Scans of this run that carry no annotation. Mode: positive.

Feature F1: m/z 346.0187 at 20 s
strong (>30%): 115.1163 284.0030 302.0127
medium (5-30%): 72.0779 99.0862 113.1012 124.9584 140.9894 141.0943 142.9678 143.0055 154.0188 167.9991 170.9985 172.9772 179.9995 194.0126 196.0291 198.0085 212.0199 214.0380 240.0160 241.9953 256.0090 258.0247 285.9819 299.9975 327.9898

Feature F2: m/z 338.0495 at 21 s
strong (>30%): 177.0433 179.0405
medium (5-30%): 71.0384 73.0343 88.0653 232.0410 285.0471
weak (<5%): 90.0601 105.0899 124.0412 141.0656 196.0675 283.0483 338.0528

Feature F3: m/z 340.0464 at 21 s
strong (>30%): 177.0430 179.0406
medium (5-30%): 71.0384 73.0347 88.0646 90.0625 181.0370 232.0466 287.0436
weak (<5%): 105.0912 234.0403 285.0455 340.0494

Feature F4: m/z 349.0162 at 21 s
strong (>30%): 185.9946 349.0203
medium (5-30%): 57.0418 77.9915 93.0181 95.0170 183.9962 184.9926 187.9895 188.9547 189.9461 240.9881 261.0451 305.0245 331.0328
weak (<5%): 75.9968 112.0433 127.9683 127.9962 215.0287 331.0541

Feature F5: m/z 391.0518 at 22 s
strong (>30%): 331.0450 355.0108
medium (5-30%): 71.0410 177.0444 179.0402 181.0615 207.0421 225.0526 247.0882 250.9991 251.0308 269.0421 283.0524 285.0477 287.0524 294.9908 309.0022 349.0663 353.0247
weak (<5%): 121.9881 142.0703 160.0592 201.0882 230.0404 231.9500 338.0458 355.1388 391.0534

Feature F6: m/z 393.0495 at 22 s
strong (>30%): 112.8963 286.7691 355.0112 357.0103
medium (5-30%): 88.0646 96.9217 98.9205 132.0656 143.0835 160.0619 170.8528 174.8523 177.0411 179.0484 181.0380 212.8419 231.9543 238.0260 247.0951 256.9763 267.0181 274.7936 287.0399 296.9739 313.2017 340.0429 348.9951
weak (<5%): 179.0312

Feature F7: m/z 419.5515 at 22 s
strong (>30%): 112.8949 114.8918 313.7664 364.7028 366.7005
medium (5-30%): 82.9484 149.0225 170.8537 185.9609 256.8281
weak (<5%): 116.8892

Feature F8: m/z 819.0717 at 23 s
strong (>30%): 112.8961 276.9012 278.9007 292.8778 294.8727 300.9464 316.9179 424.9375 440.9041 456.8878 458.8802 464.9352 474.8570 480.9221 556.8445 622.8864 638.8527 638.8851 720.8448 720.8843
medium (5-30%): 236.9113 268.8293 318.9261 392.9079 474.8826 514.8273 556.7371 608.9097

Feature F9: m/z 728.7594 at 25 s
strong (>30%): 234.9161 270.8309 292.8752 294.8741 316.9224 334.8927 450.8067 466.7849 472.8527 532.8108 548.7855 630.8049
medium (5-30%): 114.8949 136.9405 236.9154 276.8969 300.9430 332.8941 336.8932 434.8417 456.8771 474.8423 530.8514 556.8596 564.7664 564.9329 570.8225 628.7507

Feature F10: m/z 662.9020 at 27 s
strong (>30%): 136.9403 218.9417 302.9467 318.9199 482.9205 498.8897 564.7511 662.9022
medium (5-30%): 138.9374 220.9406 234.9207 286.8048 300.9409 300.9540 316.9205 392.9038 400.9205 464.9497 466.7776 480.9196 514.8640 562.7495 562.9192 564.8067 564.9063 564.9251 564.9445 602.8763

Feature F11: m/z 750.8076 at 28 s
strong (>30%): 136.9398 292.8738 316.9164 472.8628 488.8301 554.8549 570.8298 652.8475 750.8106
medium (5-30%): 112.8965 176.8785 218.9496 234.9203 276.9093 308.8478 332.8975 356.8558 414.8900 456.8723 634.8435 652.8251 721.2899
weak (<5%): 300.9439 308.8643

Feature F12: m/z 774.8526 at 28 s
strong (>30%): 316.9188 480.9294 496.8982 578.8970 594.8705 774.8497
medium (5-30%): 136.9405 218.9429 234.9184 300.9443 332.8952 398.9286 414.9007 512.8732 676.8645 676.8879
weak (<5%): 283.0444 308.8464 382.9413 414.8790 480.7601 496.9336 528.8545 578.9339 610.8409 610.8710

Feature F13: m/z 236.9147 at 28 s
strong (>30%): 136.9422 138.9407
medium (5-30%): 116.9689 176.8790 179.0734 193.0878 194.0951 195.0359 220.0929
weak (<5%): 88.9384 98.9767 134.9798

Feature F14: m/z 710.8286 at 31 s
strong (>30%): 176.8750 425.1333 552.8032
medium (5-30%): 425.1172 425.1579 426.1472 454.1743 454.8242 455.1945 514.9764 650.7975

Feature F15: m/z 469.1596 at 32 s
strong (>30%): 409.1617 469.1599
medium (5-30%): 355.0850 406.9658 408.9485 408.9638
weak (<5%): 83.0615 114.8911 115.0750 136.9427 289.0875 349.1139 371.2216 387.1050 408.8699 409.1211 410.1665 416.2975 416.3277 452.1454 452.1664

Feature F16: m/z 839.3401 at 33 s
strong (>30%): 425.1355 453.1664
medium (5-30%): 839.3379

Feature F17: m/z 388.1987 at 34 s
strong (>30%): 105.0709 106.0732
medium (5-30%): 69.0350 121.0665 122.0714 268.1226
weak (<5%): 77.0402 79.0547 83.0508 93.0701 103.0537 119.0520 120.0527 129.0552 147.0643 282.1042 371.1895 371.2325 371.3208

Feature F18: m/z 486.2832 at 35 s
strong (>30%): 469.3402 486.2849
medium (5-30%): 100.1143 177.1127 371.2268 387.1670 387.3236 433.3266 451.3365
weak (<5%): 55.0586 57.0725 72.0833 83.0870 89.0584 98.9753 105.0641 124.9877 133.0867 327.2062 387.1945 397.3058 415.0321 415.3211 426.1288

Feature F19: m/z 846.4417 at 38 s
strong (>30%): 415.2100 432.2369
medium (5-30%): 119.0859 135.0807 281.1385 846.4393
weak (<5%): 295.1181 397.2008

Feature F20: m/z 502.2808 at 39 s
strong (>30%): 502.2758
medium (5-30%): 88.0764 119.0853 415.2082
weak (<5%): 147.0664 165.0884 263.1953 279.2351 281.1408 333.2736 431.3339 431.3735 449.3656 467.3816 485.2598 485.3406 500.6843

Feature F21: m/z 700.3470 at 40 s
strong (>30%): 286.1433
medium (5-30%): 201.0555 453.1665 454.1691
weak (<5%): 415.2123 700.3492

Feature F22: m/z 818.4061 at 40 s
strong (>30%): 415.2111 432.2368
medium (5-30%): 119.0862 281.1372 387.1807 404.2080 818.4111
weak (<5%): 135.0809

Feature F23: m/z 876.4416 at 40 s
strong (>30%): 415.2106 432.2359 445.2119
medium (5-30%): 119.0849 194.1168 460.2671 461.2774 462.2767 859.4011 876.4466
weak (<5%): 135.0814 224.1086 252.0999 281.1411 295.1169 416.2140 417.2168 437.1944

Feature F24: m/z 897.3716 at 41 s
strong (>30%): 453.1657 483.1667
medium (5-30%): 897.3725

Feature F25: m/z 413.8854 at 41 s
strong (>30%): 119.0875 285.1308 396.2943 397.2881
medium (5-30%): 133.0638 177.0988 267.1183 309.2005 361.2875 379.2479 397.2150

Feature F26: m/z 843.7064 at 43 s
strong (>30%): 453.1674
medium (5-30%): 412.2206 415.2112 416.2158 428.3071 429.2192 429.3036 432.2389 433.2457 437.1965 454.1659 455.1632 455.1846 456.1723
weak (<5%): 415.1964 428.3260 429.1662 429.2577 429.3431 433.2237 457.1740 457.2042

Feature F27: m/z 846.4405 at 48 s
strong (>30%): 415.2108 432.2380
medium (5-30%): 119.0857 281.1385 846.4432
weak (<5%): 135.0805

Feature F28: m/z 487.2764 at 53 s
strong (>30%): 487.2784
medium (5-30%): 59.0628
weak (<5%): 73.0792 119.0893 195.0424 293.2199 416.3692 434.3594 470.3808

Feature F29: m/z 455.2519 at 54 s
strong (>30%): 59.0633 455.2537
weak (<5%): 438.2729

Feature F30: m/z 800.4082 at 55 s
strong (>30%): 369.1815 415.2107
medium (5-30%): 119.0867 281.1408 313.1213 385.1958 386.2074 399.1859 399.2027 432.2378 800.4167
weak (<5%): 133.0662 135.0791 173.0937 219.0984 251.1278 295.1144 343.1348 397.1957 416.2054 416.2285

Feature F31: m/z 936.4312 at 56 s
strong (>30%): 415.2119 449.1510 522.2346
medium (5-30%): 119.0859 281.1367 337.0130 393.0841 432.2355 466.1736 505.2144 936.4333
weak (<5%): 295.1193 385.1590 521.3214 638.1630 863.3297

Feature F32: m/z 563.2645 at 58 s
strong (>30%): 563.2681
medium (5-30%): 59.0629 195.0362
weak (<5%): 116.9667 270.9360 459.1665 503.3056 507.2004 546.3771

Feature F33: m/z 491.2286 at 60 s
strong (>30%): 491.2289
medium (5-30%): 59.0631
weak (<5%): 133.0634 195.0355 322.2003

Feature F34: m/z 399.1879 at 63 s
strong (>30%): 119.0860 343.1300
medium (5-30%): 83.0509 135.0834 227.0482 235.1494 283.1102 287.0695 299.1607 338.9699
weak (<5%): 100.1126 129.0696 133.0649 133.1000 175.0165 199.0759 256.9659 264.1289 279.0255 279.1277 321.2086 339.2219 381.3114 382.2666

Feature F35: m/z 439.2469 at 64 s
strong (>30%): 119.0868 261.1132 439.2508
medium (5-30%): 83.0536 133.0648 195.0393 214.9577 219.1776 223.1662 256.9716 262.9778 353.2360 375.3237 403.3183 421.3220 422.3458
weak (<5%): 71.0853 85.0266 87.0452 117.0693 129.0574 135.0808 140.0624 163.1507 319.1571 336.9882 398.2189

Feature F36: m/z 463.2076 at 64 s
strong (>30%): 463.2119
medium (5-30%): 59.0632 195.0373 418.2150 433.1788 433.1971 445.3279
weak (<5%): 59.0799 119.0827 136.0849 137.0845 163.0507 221.1555 227.0208 342.0216 353.1882 381.0357 402.9928 403.0112 403.0764 403.2151 405.2597 422.1915 430.0932 446.1295 446.2264

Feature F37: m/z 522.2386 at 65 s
strong (>30%): 393.0849 449.1475 505.2197
medium (5-30%): 105.0701 260.9913 265.1029 337.0258 385.1623 522.2398
weak (<5%): 119.0494 466.1707

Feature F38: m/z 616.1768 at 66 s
strong (>30%): 616.1733
medium (5-30%): 557.1647
weak (<5%): 89.0632 133.0865 177.1146 459.2781 498.1459 500.2586 556.2818 599.4353

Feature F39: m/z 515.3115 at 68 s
strong (>30%): 515.3140
medium (5-30%): 59.0632 457.2802
weak (<5%): 83.0881 100.1114 101.1177 116.9657 119.0833 195.0307 217.0099 237.0835 321.2380 415.1972 444.3503 455.1761 498.2298

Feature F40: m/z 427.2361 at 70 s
strong (>30%): 59.0619 427.2344
medium (5-30%): 135.0811 232.9882 410.2986 410.3398
weak (<5%): 85.0729 335.1859 410.2626

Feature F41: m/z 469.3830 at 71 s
strong (>30%): 184.0734 275.2771
medium (5-30%): 104.1067 185.0759 274.2742 391.3633 415.3573 433.3634 451.3022
weak (<5%): 105.1097 125.0005 259.1130 283.1704 416.3202 416.3467 434.3350 451.2796 451.3549 451.3846 452.3586

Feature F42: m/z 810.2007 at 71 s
strong (>30%): 397.2008 616.1751 810.2049
weak (<5%): 263.1287 414.2278

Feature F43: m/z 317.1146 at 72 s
strong (>30%): 317.1136
medium (5-30%): 246.2327 256.9648 264.2388 282.2487 300.2601
weak (<5%): 55.0576 69.0718 81.0760 95.0877 96.0912 98.1070 119.0807 122.1012 124.1189 154.9440 176.1471 179.1380 196.9159 214.9636 236.2407 254.2585 258.2506 274.9696 282.2607 299.2646

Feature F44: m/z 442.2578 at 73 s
strong (>30%): 397.2009 442.2619
medium (5-30%): 119.0872 135.0797 207.1043 263.1270 425.3166
weak (<5%): 133.0624 199.1139

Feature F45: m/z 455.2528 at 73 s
strong (>30%): 59.0628 455.2537
weak (<5%): 59.0894 177.1375 274.9279 274.9427 395.3709 419.3326

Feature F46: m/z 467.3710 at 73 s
strong (>30%): 413.3425 449.3682 467.3671
medium (5-30%): 195.0333 355.2533 413.3127 431.3300 431.3447

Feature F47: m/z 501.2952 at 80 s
strong (>30%): 501.2954
medium (5-30%): 59.0628
weak (<5%): 119.0876 466.3511 484.3774

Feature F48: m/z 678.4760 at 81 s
strong (>30%): 618.3039 678.4774
medium (5-30%): 618.1730 661.4448 661.4688
weak (<5%): 89.0610 104.1062 133.0873 177.1146 184.0746 247.2156 265.1706 291.2281 309.1932 319.1979 335.2658 455.1741 484.3495 499.2279 502.2559 513.1403 535.2959 542.3193 558.2858 616.2448 618.2338 620.4316

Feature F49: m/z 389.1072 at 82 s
strong (>30%): 195.0360
medium (5-30%): 116.9682 134.9783 207.0315 223.0625 281.0516 371.0567
weak (<5%): 149.0448 152.9902 184.8609 225.0458 297.0865

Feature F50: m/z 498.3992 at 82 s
strong (>30%): 327.2013 498.3972
medium (5-30%): 89.0614 133.0867 177.1133 372.9738 481.3717
weak (<5%): 87.0461 89.0686 192.9728 196.1253 203.1362 221.1311 239.1516 277.2251 283.1802 295.2221 390.9740 399.2609 481.2961 481.3332 481.4032

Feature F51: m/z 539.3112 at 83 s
strong (>30%): 539.3135
medium (5-30%): 104.1085 455.1835 502.3269 509.7796 520.3409 521.4062
weak (<5%): 95.0885 101.0573 107.0945 184.0766 223.1754 284.0555 319.2021 443.2598 485.3966 486.3655 494.3243 499.2325 502.2643 502.3482 503.3989 503.4290 522.4198 537.5973

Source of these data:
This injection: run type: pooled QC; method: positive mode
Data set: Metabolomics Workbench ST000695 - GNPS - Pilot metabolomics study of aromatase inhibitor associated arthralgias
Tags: Metabolomics Workbench, ST000695, MS analysis
